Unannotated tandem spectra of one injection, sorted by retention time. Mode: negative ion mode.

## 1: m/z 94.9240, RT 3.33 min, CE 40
78.9579 100
79.9563 10
94.9242 19

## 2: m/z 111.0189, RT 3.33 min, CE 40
57.2910 15
82.4563 15
111.0190 100

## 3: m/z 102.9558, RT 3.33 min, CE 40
74.9935 100
91.5947 58

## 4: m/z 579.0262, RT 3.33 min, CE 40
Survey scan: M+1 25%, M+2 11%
78.9579 100
96.9684 20
111.0195 28
149.8709 9
158.9241 88
254.9896 14
272.9619 16
303.0746 11
312.0137 14
323.0295 29
402.9948 53
529.8436 10
579.0275 54

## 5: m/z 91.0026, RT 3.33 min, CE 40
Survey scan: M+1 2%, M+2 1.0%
50.3753 100

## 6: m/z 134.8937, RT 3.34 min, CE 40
92.0242 26
99.9251 4
134.8937 100

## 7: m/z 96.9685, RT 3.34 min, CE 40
78.9580 100
79.9559 11
86.9232 3

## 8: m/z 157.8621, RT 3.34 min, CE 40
61.9873 4
70.9979 10
86.9928 19
100.9325 3
102.9876 31
114.9877 18
115.9198 4
116.0707 10
122.8933 4
125.8722 12
127.8695 4
130.9827 100
131.9836 7
157.8623 17

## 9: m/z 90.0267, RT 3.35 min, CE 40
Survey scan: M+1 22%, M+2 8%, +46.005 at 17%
51.8882 14
63.6317 16
66.0736 15
80.1497 17
90.0266 100

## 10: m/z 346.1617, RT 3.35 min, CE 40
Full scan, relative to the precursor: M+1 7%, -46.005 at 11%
61.9873 48
78.9581 28
130.0864 40
141.0653 24
144.9547 26
146.9690 100
148.9677 22
209.0170 20
298.1373 25
303.1026 79
328.1521 41
338.2319 24
346.1613 75

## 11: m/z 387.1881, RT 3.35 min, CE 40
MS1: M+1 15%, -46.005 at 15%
98.0233 26
116.0708 27
128.0365 25
130.0849 41
295.1295 51
369.1783 76
387.1890 100

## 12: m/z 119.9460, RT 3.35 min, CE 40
61.9873 100
81.8728 6
92.9586 20
94.0289 7
119.9479 7

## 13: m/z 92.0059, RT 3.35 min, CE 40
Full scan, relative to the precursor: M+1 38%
58.7638 99
65.2135 100

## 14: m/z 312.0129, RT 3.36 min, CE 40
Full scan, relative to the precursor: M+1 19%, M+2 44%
83.9921 6
111.9876 19
129.9986 7
139.9832 22
157.9935 100
158.9939 11
159.9917 7
181.0058 8
198.0322 12
217.9858 10
220.0012 12
238.0128 13
303.1199 7
312.0135 78

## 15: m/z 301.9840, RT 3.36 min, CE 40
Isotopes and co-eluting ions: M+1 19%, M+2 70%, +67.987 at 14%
92.9590 7
101.9590 10
129.9543 26
147.9648 71
148.9655 8
149.9624 16
192.0063 12
217.9861 40
218.9879 8
220.0028 30
238.0127 31
273.9891 7
275.9897 7
301.9839 100

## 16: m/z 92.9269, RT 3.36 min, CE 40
60.0086 10
65.6675 10
92.9271 100

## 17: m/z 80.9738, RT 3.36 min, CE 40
80.1423 7
80.9158 100

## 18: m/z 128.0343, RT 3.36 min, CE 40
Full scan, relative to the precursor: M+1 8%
80.1317 10
128.0349 100

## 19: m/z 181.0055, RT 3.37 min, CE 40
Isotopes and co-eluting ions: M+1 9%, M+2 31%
52.9315 21
57.0747 25
61.9872 70
92.9195 31
119.0499 26
135.0448 33
137.0151 47
143.8651 58
146.9698 75
163.0388 66
181.0059 100

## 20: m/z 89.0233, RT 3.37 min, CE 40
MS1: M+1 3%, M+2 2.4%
70.0138 1
71.0128 3
87.0076 2
89.0233 100

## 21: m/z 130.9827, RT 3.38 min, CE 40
78.4196 26
80.1256 29
102.9877 100
115.9196 79

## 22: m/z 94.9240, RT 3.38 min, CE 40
69.9654 3
78.9580 100
79.9560 10
94.9236 21

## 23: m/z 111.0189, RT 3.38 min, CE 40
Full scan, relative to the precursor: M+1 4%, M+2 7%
53.7606 18
87.4119 16
88.5092 18
107.1468 16
111.0186 100

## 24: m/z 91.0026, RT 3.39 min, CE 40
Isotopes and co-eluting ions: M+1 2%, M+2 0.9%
91.0276 100

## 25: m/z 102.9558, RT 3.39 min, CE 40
52.7551 53
73.1175 53
74.9924 100
75.8866 57
77.3256 70

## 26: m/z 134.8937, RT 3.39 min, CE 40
61.9051 2
92.0243 23
99.9248 5
104.8700 1
134.8936 100

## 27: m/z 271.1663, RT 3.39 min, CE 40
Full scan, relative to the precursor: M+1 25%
86.9929 14
114.9880 30
130.9832 72
156.9984 27
158.9779 100

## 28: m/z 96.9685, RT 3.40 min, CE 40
76.0260 2
78.9579 100
79.9559 8

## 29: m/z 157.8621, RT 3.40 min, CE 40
61.9873 6
70.9977 10
86.9927 19
100.9327 3
102.9876 30
114.9877 19
115.9203 2
122.8935 2
125.8721 10
127.8705 3
130.9827 100
131.9838 6
141.8672 2
157.8623 15

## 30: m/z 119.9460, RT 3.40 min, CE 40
61.9872 100
84.5637 8
92.9588 37

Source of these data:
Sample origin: Homo sapiens
Acquired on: Thermo Q Exactive HF-X Orbitrap
Study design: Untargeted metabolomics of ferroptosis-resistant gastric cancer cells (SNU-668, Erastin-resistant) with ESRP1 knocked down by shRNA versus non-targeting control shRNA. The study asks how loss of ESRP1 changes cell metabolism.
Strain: SNU-668 Erastin-resistant
Method: negative ion mode
Material: gastric cancer cells
Genotype: ESRP1 knockdown (shRNA)
Sample: treatment: Knockout
Project: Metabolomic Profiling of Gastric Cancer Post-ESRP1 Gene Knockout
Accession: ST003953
